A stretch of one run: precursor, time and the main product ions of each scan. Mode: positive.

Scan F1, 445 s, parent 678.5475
184.075: 0.091, 185.073: 0.091, 678.542: 0.712, 678.549: 1.000

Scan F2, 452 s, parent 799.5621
799.487: 0.271, 799.499: 0.271, 799.507: 0.402, 799.519: 0.991, 799.531: 0.594, 799.539: 0.729, 799.555: 0.410, 799.563: 1.000, 799.579: 0.493, 799.587: 0.402

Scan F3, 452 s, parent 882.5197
599.469: 0.114, 882.512: 0.589, 882.520: 1.000, 882.529: 0.703

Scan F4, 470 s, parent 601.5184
601.431: 0.192, 601.441: 0.226, 601.448: 0.129, 601.459: 0.192, 601.469: 0.160, 601.476: 0.164, 601.507: 0.688, 601.518: 1.000, 601.528: 0.462, 601.535: 0.358

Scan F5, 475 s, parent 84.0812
56.062: 0.034, 84.079: 0.428, 84.081: 1.000, 84.085: 0.568

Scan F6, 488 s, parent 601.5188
601.424: 0.348, 601.434: 0.451, 601.448: 0.348, 601.458: 0.201, 601.479: 0.201, 601.500: 0.750, 601.514: 0.853, 601.528: 1.000, 601.534: 0.402, 601.541: 0.299

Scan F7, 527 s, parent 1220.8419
806.569: 0.245, 828.530: 0.293, 828.538: 0.394, 828.546: 0.442, 828.554: 0.490, 829.530: 0.245, 829.567: 0.293, 1220.829: 1.000, 1220.844: 0.654, 1220.859: 0.894

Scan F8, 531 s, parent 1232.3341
829.525: 0.060, 832.560: 0.123, 832.568: 0.123, 832.580: 0.123, 832.601: 0.123, 1228.427: 0.063, 1232.328: 1.000, 1232.343: 0.596

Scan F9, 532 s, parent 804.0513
413.254: 0.500, 414.283: 0.500, 742.534: 1.000, 745.478: 0.500, 760.560: 0.500

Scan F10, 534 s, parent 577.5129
333.269: 0.044, 413.263: 0.044, 489.016: 0.044, 525.901: 0.044, 546.311: 0.044, 568.866: 0.044, 575.178: 0.044, 575.565: 0.044, 575.741: 0.044, 577.505: 1.000

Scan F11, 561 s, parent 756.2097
184.069: 1.000, 184.079: 1.000, 729.602: 0.500, 730.571: 0.500, 731.614: 0.500, 732.536: 1.000, 739.151: 0.500

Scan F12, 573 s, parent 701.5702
125.005: 0.039, 521.499: 0.078, 521.515: 0.160, 539.527: 0.078, 683.534: 0.121, 683.556: 0.358, 683.564: 0.237, 683.578: 0.198, 701.571: 1.000, 701.578: 0.561

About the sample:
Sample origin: Homo sapiens
Preparation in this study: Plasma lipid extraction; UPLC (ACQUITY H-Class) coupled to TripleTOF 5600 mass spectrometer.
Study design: Plasma lipidomics of women with cervical intraepithelial neoplasia grades 1 and 2/3, cervical cancer, and healthy controls. The study asks how plasma lipids change along progression from normal to precancer to cancer.
Sample: material: plasma
Project: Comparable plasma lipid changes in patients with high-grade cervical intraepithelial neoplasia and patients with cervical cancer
